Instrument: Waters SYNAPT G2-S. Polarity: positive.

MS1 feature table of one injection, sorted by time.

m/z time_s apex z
269.208 520 2.3e3 -
277.179 520 1.2e3 -
313.235 520 1.0e3 -
165.991 520 6.3e2 -
311.200 520 3.5e2 -
161.096 520 1.9e2 -
279.193 525 1.5e3 -
421.230 525 1.1e3 -
561.358 525 1.0e3 -
317.208 525 7.1e2 -
399.247 525 3.2e2 -
317.115 528 2.1e3 -
149.023 528 1.9e3 -
243.884 528 2.6e2 -
595.348 533 1.5e3 -
277.213 533 9.3e2 -
639.373 533 6.8e2 -
174.091 533 3.8e2 -
167.987 533 3.5e2 -
397.321 533 2.9e2 -
508.383 536 6.4e2 -
156.042 536 4.8e2 -
349.234 536 4.6e2 -
319.225 536 3.8e2 -
678.479 541 2.6e3 -
327.249 541 1.7e3 -
383.185 541 5.3e2 -
227.201 541 4.9e2 -
122.096 541 4.6e2 -
557.092 541 3.4e2 -
431.279 541 2.8e2 -
121.102 541 2.6e2 -
135.118 541 1.9e2 -
550.431 545 1.7e3 1
345.236 545 1.4e3 -
391.223 545 1.2e3 -
291.230 545 1.2e3 1
567.326 545 1.1e3 -
321.240 545 9.8e2 -
343.222 545 5.5e2 -
